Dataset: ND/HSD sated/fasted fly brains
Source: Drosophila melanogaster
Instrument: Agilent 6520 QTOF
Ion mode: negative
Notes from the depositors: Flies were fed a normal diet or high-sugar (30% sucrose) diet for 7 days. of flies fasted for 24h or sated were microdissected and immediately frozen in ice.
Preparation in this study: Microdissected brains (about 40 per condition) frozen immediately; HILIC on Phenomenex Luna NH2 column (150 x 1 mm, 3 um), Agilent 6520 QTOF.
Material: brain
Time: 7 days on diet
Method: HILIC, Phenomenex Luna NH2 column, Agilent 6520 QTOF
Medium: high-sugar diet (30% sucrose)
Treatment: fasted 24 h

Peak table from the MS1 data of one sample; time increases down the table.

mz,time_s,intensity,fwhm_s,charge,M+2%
235.182,99,8.7e2,21,-,-
715.416,99,8.4e2,6,-,-
121.029,99,7.8e2,8,-,-
596.335,100,1.8e3,9,1,-
524.276,100,1.8e3,9,1,-
568.502,100,1.1e3,9,-,-
582.532,100,7.8e2,8,-,-
534.486,101,1.3e3,7,-,-
577.561,101,1.1e3,5,-,-
360.193,101,9.3e2,11,-,-
540.268,101,8.5e2,6,-,-
580.526,101,7.9e2,7,-,-
364.356,101,7.5e2,8,-,-
554.512,101,6.7e2,7,-,-
508.477,102,1.7e3,7,1,-
242.176,102,1.3e3,10,-,-
395.274,102,1.1e3,6,-,-
507.489,102,8.7e2,9,-,-
298.258,102,8.3e2,17,-,-
615.539,102,7.1e2,6,-,-
402.321,103,1.8e3,7,-,-
679.316,103,1.7e3,15,-,-
613.543,103,1.4e3,14,-,-
585.511,103,1.2e3,8,1,68
546.457,103,1.1e3,7,-,-
427.358,103,1.1e3,12,-,-
545.456,103,1.1e3,9,-,-
473.284,103,1.0e3,12,-,-
350.306,103,9.2e2,5,-,-
321.218,103,7.8e2,19,-,-
570.469,104,1.8e3,10,-,-
316.241,104,1.5e3,5,-,-
543.460,104,1.4e3,7,-,-
338.270,104,1.2e3,33,-,-
590.489,104,9.6e2,7,-,-
403.322,104,9.3e2,10,-,-
535.366,104,8.6e2,4,-,-
219.176,104,7.5e2,13,-,-
588.481,104,6.5e2,6,-,-
411.274,105,1.8e3,8,-,-
544.455,105,1.7e3,8,-,-
334.231,105,1.1e3,8,-,-
392.259,105,9.3e2,4,-,-
256.235,105,7.9e2,13,-,-
833.606,105,6.6e2,5,1,-
704.462,106,1.8e3,7,-,-
804.573,106,1.5e3,13,1,-
831.607,106,1.4e3,6,-,-
828.576,106,1.3e3,5,-,-
673.473,106,1.1e3,10,-,-
823.589,106,9.8e2,8,-,-
240.061,106,8.7e2,12,-,-
691.458,106,8.6e2,8,1,-
170.117,106,8.4e2,6,-,-
350.234,106,8.3e2,6,-,-
669.167,106,8.1e2,14,-,-
706.466,106,7.5e2,13,-,-
375.206,106,7.4e2,7,-,-
352.244,106,7.3e2,9,-,-
577.339,106,6.6e2,10,-,-
421.154,107,1.7e3,5,-,-
659.471,107,1.5e3,4,1,42
765.537,107,1.4e3,8,-,-
805.578,107,1.3e3,8,-,-
802.563,107,1.2e3,11,-,-
770.563,107,9.4e2,6,-,-
826.548,107,9.3e2,4,1,-
721.476,107,9.0e2,10,-,-
120.038,107,8.5e2,14,-,-
767.532,107,8.3e2,28,-,-
1035.000,107,7.5e2,8,-,-
700.499,107,7.2e2,9,-,-
722.472,107,6.8e2,5,-,-
762.528,108,1.1e3,27,-,-
768.541,108,1.0e3,9,1,-
672.467,108,9.7e2,11,-,-
878.560,108,8.6e2,6,1,-
719.458,108,6.7e2,6,-,-
446.205,108,6.7e2,7,-,-
854.556,109,1.1e3,35,-,-
876.544,109,7.8e2,27,-,-
766.525,110,1.7e3,24,-,-
582.348,110,1.5e3,8,1,-
681.298,110,1.5e3,24,1,-
578.345,110,1.5e3,9,1,-
556.322,110,1.1e3,5,-,-
552.332,110,1.1e3,6,-,-
853.539,110,8.6e2,12,-,-
674.480,110,6.8e2,24,-,-
669.156,110,6.3e2,9,-,-
285.044,110,6.3e2,5,-,-
699.499,111,1.9e3,16,-,-
698.493,111,1.9e3,9,-,-
812.543,111,1.8e3,13,-,-
878.557,111,8.6e2,26,1,-
693.446,111,7.8e2,10,1,-
270.881,111,7.4e2,19,-,-
350.241,111,7.4e2,6,-,-
880.569,111,6.5e2,30,-,-
253.034,112,1.0e3,23,-,-
